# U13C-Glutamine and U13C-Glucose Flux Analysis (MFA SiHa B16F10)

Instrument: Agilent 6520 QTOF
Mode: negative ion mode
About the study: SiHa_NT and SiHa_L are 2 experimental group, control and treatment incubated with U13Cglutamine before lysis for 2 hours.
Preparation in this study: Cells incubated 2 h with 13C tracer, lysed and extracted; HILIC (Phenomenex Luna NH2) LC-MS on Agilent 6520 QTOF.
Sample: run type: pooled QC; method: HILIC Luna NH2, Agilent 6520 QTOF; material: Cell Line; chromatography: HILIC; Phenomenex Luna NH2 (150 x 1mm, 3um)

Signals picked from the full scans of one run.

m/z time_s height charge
117.037 238 1.3e3 -
357.179 238 1.3e3 -
265.038 239 3.0e3 -
261.253 239 1.7e3 -
483.303 239 1.6e3 -
263.260 239 1.5e3 -
226.074 239 1.4e3 -
479.239 239 1.3e3 -
840.563 240 1.4e3 -
401.131 240 1.3e3 -
462.322 240 1.3e3 -
420.152 241 1.5e3 -
220.060 241 1.4e3 -
713.498 241 1.2e3 -
803.565 242 2.5e3 1
705.507 242 1.7e3 -
188.013 242 1.2e3 -
351.125 242 1.2e3 -
815.568 242 1.2e3 -
381.158 243 3.6e3 -
343.165 243 2.5e3 -
259.246 243 2.1e3 -
469.115 243 1.9e3 -
765.556 243 1.7e3 -
298.249 243 1.6e3 -
91.032 243 1.3e3 -
353.214 243 1.3e3 -
249.074 243 1.2e3 -
367.356 244 3.6e3 1
437.306 244 2.1e3 -
242.220 244 1.9e3 -
569.210 244 1.7e3 -
251.201 244 1.6e3 -
499.369 244 1.3e3 -
712.492 245 2.5e3 -
290.047 245 2.3e3 -
847.609 245 1.7e3 1
291.095 245 1.6e3 -
477.304 245 1.3e3 -
827.571 245 1.2e3 -
182.075 246 3.9e3 -
120.040 246 1.6e3 -
433.281 246 1.6e3 -
225.075 246 1.2e3 -
162.050 246 1.2e3 -
356.175 247 3.5e3 -
439.294 247 2.1e3 -
177.041 247 1.7e3 -
226.018 247 1.4e3 -
556.168 247 1.3e3 -
547.171 248 4.0e3 -
565.225 248 3.5e3 -
376.148 248 2.7e3 -
377.150 248 2.7e3 -
555.168 248 2.3e3 1
110.046 248 2.2e3 -
298.243 248 1.7e3 -
442.188 248 1.4e3 -
389.310 248 1.2e3 -
558.209 249 3.3e3 -
154.062 249 3.0e3 -
560.188 249 2.9e3 -
313.166 249 2.8e3 -
552.191 249 2.8e3 -
566.199 249 2.5e3 -
554.185 249 2.5e3 -
243.065 249 2.2e3 -
90.025 249 2.1e3 -
765.539 249 2.0e3 -
557.176 249 1.7e3 -
365.140 249 1.3e3 -
935.627 249 1.2e3 1
511.301 250 3.0e3 1
563.192 250 2.9e3 -
573.217 250 1.7e3 -
305.050 250 1.6e3 -
482.171 250 1.4e3 -
568.208 250 1.2e3 -
239.123 251 3.8e3 -
290.043 251 2.4e3 -
100.031 251 2.3e3 -
562.190 251 2.3e3 -
555.267 251 2.0e3 1
564.224 251 1.8e3 -
908.540 251 1.6e3 -
277.137 251 1.6e3 -
380.160 252 1.8e3 -
472.196 252 1.4e3 -
767.544 252 1.2e3 -
407.150 253 1.3e3 -
907.535 254 2.8e3 -
304.160 254 2.4e3 -
882.523 255 3.5e3 -
354.053 255 1.8e3 -
187.007 255 1.3e3 -
413.283 255 1.2e3 -
398.121 255 1.1e3 -
510.291 256 3.6e3 -
107.036 256 2.5e3 -
872.555 256 1.5e3 -
205.052 256 1.3e3 -
420.147 256 1.3e3 -
442.180 256 1.2e3 -
143.107 256 1.2e3 -
157.036 257 3.8e3 -
855.505 257 2.8e3 1
371.059 257 2.5e3 -
329.148 257 1.4e3 -
573.222 257 1.3e3 -
897.569 258 1.5e3 -
507.274 258 1.2e3 -
181.193 258 1.2e3 -
359.125 258 1.2e3 -
131.039 259 4.0e3 -
831.504 259 2.4e3 1
277.140 260 2.4e3 -
805.496 260 1.8e3 1
299.143 260 1.4e3 -
270.214 260 1.4e3 -
226.075 260 1.2e3 -
483.269 261 2.7e3 -
212.083 261 2.2e3 -
288.051 261 1.9e3 -
376.155 261 1.5e3 -
194.055 261 1.5e3 -
183.075 261 1.2e3 -
869.554 262 3.9e3 1
843.542 262 1.9e3 -
120.039 262 1.7e3 -
867.554 262 1.7e3 1
220.060 262 1.2e3 -
365.140 262 1.2e3 -
898.578 262 1.2e3 -
484.225 263 3.8e3 -
136.051 263 3.2e3 -
275.105 263 1.6e3 -
229.143 263 1.6e3 -
439.286 263 1.4e3 -
388.182 263 1.2e3 -
213.186 264 3.4e3 -
895.578 264 1.6e3 -
87.010 264 1.3e3 -
451.165 264 1.2e3 -
623.413 265 1.4e3 -
482.289 265 1.3e3 -
414.138 265 1.2e3 -
778.554 266 3.6e3 -
808.506 266 3.2e3 1
244.136 266 1.7e3 -
225.072 266 1.4e3 -
845.547 266 1.3e3 -
136.016 267 1.8e3 -
151.044 267 1.7e3 -
331.269 267 1.4e3 -
334.143 267 1.3e3 -
896.581 267 1.2e3 -
131.036 268 2.8e3 -
225.185 268 1.8e3 -
381.373 268 1.7e3 -
299.199 268 1.4e3 -
850.556 268 1.2e3 -
810.513 269 1.9e3 -
894.572 269 1.3e3 -
568.494 270 1.2e3 -
304.161 271 2.4e3 -
389.308 271 2.2e3 -
198.076 271 1.5e3 -
146.081 271 1.4e3 -
291.100 271 1.3e3 -
819.538 272 1.2e3 -
232.927 273 1.2e3 -
244.137 274 2.3e3 -
200.174 274 1.3e3 -
297.237 275 1.7e3 -
872.569 275 1.4e3 -
290.040 276 3.8e3 -
482.291 276 1.4e3 -
209.080 276 1.3e3 -
424.204 279 1.3e3 -
701.589 280 1.3e3 1
848.599 281 2.0e3 -
376.184 282 1.6e3 -
267.162 282 1.4e3 -
845.567 282 1.2e3 -
821.546 283 1.3e3 -
272.104 284 2.9e3 -
899.585 284 1.4e3 -
470.228 285 3.2e3 -
275.109 285 1.8e3 -
844.564 286 1.6e3 -
841.564 286 1.4e3 -
283.118 287 2.1e3 -
291.099 287 1.3e3 -
267.157 287 1.3e3 -
846.569 287 1.2e3 -
273.101 287 1.2e3 -
343.160 288 2.2e3 -
187.130 288 1.5e3 -
315.167 288 1.5e3 -
849.580 288 1.4e3 -
873.604 289 3.4e3 -
374.174 289 2.3e3 -
243.068 289 2.1e3 -
867.568 289 2.0e3 -
212.074 289 2.0e3 -
594.509 290 1.5e3 1
839.546 291 3.1e3 -
329.147 293 2.7e3 -
235.180 293 1.8e3 -
253.216 293 1.7e3 -
209.090 294 2.9e3 -
303.151 294 2.8e3 -
150.055 294 1.9e3 -
245.091 294 1.2e3 -
792.548 295 3.4e3 1
842.559 295 1.8e3 1
172.142 295 1.5e3 -
534.492 295 1.3e3 -
895.599 295 1.2e3 -
599.232 296 3.7e3 1
395.389 296 1.3e3 -
187.132 297 1.9e3 -
407.153 297 1.7e3 -
803.570 297 1.1e3 -
840.561 298 2.7e3 -
874.614 298 2.6e3 -
311.145 298 2.4e3 -
466.179 298 2.0e3 -
225.075 298 1.7e3 -
479.176 298 1.5e3 -
852.564 299 1.4e3 1
303.142 300 3.2e3 -
283.114 300 2.5e3 -
388.171 300 1.7e3 -
850.564 300 1.7e3 -
273.100 300 1.2e3 -
896.604 300 1.2e3 -
271.226 301 2.6e3 -
849.560 301 2.6e3 1
318.114 301 2.0e3 -
379.152 301 1.2e3 -
291.099 301 1.2e3 -
269.138 302 1.8e3 -
319.129 302 1.5e3 -
282.032 302 1.5e3 -
93.035 303 2.3e3 -
766.527 303 1.6e3 -
253.125 304 4.0e3 -
688.491 304 2.8e3 1
738.508 304 2.5e3 1
819.570 304 2.1e3 1
451.163 304 1.6e3 -
441.131 304 1.4e3 -
896.614 304 1.3e3 1
338.037 306 3.5e3 -
346.143 306 3.0e3 1
842.576 306 1.9e3 -
893.585 306 1.6e3 -
716.518 306 1.5e3 -
458.191 306 1.2e3 -
369.213 307 3.8e3 -
349.152 307 1.9e3 -
921.633 307 1.8e3 -
370.207 307 1.3e3 -
317.123 308 3.6e3 -
289.058 308 3.5e3 -
895.610 308 2.0e3 -
968.000 308 1.2e3 -
715.510 309 3.1e3 -
223.050 309 2.3e3 -
248.974 309 2.1e3 -
311.140 309 1.7e3 -
689.491 309 1.3e3 -
913.582 310 2.9e3 1
290.048 310 1.8e3 -
120.038 310 1.3e3 -
772.528 311 3.8e3 -
351.147 312 3.3e3 -
424.188 312 1.7e3 -
883.541 312 1.3e3 -
922.637 312 1.2e3 -
239.024 313 2.4e3 -
318.110 313 2.2e3 -
337.186 313 1.8e3 -
368.115 313 1.8e3 -
319.128 313 1.6e3 -
843.578 313 1.4e3 -
265.148 314 2.3e3 -
212.078 314 1.9e3 -
441.139 314 1.6e3 -
352.153 314 1.5e3 -
442.155 314 1.3e3 -
871.590 314 1.3e3 -
205.078 314 1.2e3 -
173.117 315 2.0e3 -
388.167 316 2.7e3 -
422.178 316 2.7e3 -
876.591 316 1.4e3 -
463.197 316 1.2e3 -
265.151 317 2.8e3 -
391.164 317 1.6e3 1
378.147 317 1.3e3 -
150.044 318 3.0e3 -
377.147 318 2.4e3 -
227.129 318 2.2e3 -
282.036 318 1.9e3 -
303.132 318 1.9e3 -
325.174 319 1.2e3 -
740.522 320 3.0e3 -
125.023 320 1.8e3 -
299.071 320 1.8e3 -
413.138 320 1.5e3 -
258.921 320 1.4e3 -
103.055 320 1.4e3 -
329.120 321 2.8e3 -
283.111 321 2.6e3 -
330.116 321 1.5e3 -
216.038 321 1.2e3 -
356.138 322 2.7e3 -
892.586 323 2.5e3 -
385.162 323 1.2e3 -
513.165 323 1.2e3 -
260.060 324 1.3e3 -
535.217 324 1.3e3 -
407.162 325 2.1e3 -
374.139 325 1.7e3 -
173.080 325 1.3e3 -
870.591 325 1.2e3 -
472.181 325 1.1e3 -
377.051 326 2.1e3 -
368.119 326 2.0e3 -
469.363 326 1.5e3 -
842.589 327 2.7e3 -
374.128 327 2.3e3 -
499.290 327 1.9e3 -
222.023 327 1.3e3 -
352.146 327 1.2e3 -
209.081 327 1.2e3 -
891.580 328 3.2e3 -
483.187 328 1.3e3 -
518.228 329 3.2e3 -
335.119 329 1.9e3 -
902.588 329 1.3e3 -
415.155 330 4.1e3 -
289.098 330 3.1e3 1
351.038 330 1.6e3 -
391.158 331 1.6e3 -
493.197 331 1.4e3 -
429.166 332 2.4e3 -
901.584 332 2.0e3 -
142.066 332 1.6e3 -
725.522 332 1.5e3 -
253.113 332 1.4e3 -
289.057 333 3.3e3 -
247.043 333 2.3e3 -
319.127 333 2.0e3 -
424.185 333 1.8e3 -
330.110 333 1.8e3 -
246.076 333 1.3e3 -
291.100 334 1.5e3 -
463.198 334 1.2e3 -
284.034 334 1.2e3 -
461.190 335 2.7e3 -
342.148 335 2.5e3 -
322.008 335 1.9e3 -
351.032 335 1.9e3 -
287.103 335 1.3e3 -
513.159 335 1.3e3 -
850.589 335 1.3e3 -
240.080 336 3.0e3 -
557.240 336 1.7e3 -
741.525 336 1.5e3 -
323.107 337 3.6e3 -
399.116 337 3.2e3 -
441.134 337 2.1e3 -
869.587 337 1.9e3 -
331.266 337 1.6e3 -
242.014 337 1.5e3 -
416.156 337 1.2e3 -
360.117 338 3.9e3 1
217.030 339 3.7e3 -
334.129 339 3.3e3 -
285.045 339 1.7e3 -
341.120 339 1.4e3 -
777.572 339 1.3e3 -
762.562 339 1.3e3 -
194.055 339 1.3e3 -
329.188 340 2.5e3 -
388.164 340 1.6e3 -
141.018 340 1.5e3 -
311.126 340 1.4e3 -
535.220 340 1.3e3 -
292.076 340 1.3e3 -
443.141 340 1.2e3 -
487.177 341 3.4e3 -
672.495 341 1.9e3 1
519.185 341 1.8e3 -
752.539 341 1.6e3 -
329.190 342 2.6e3 -
361.007 342 2.4e3 -
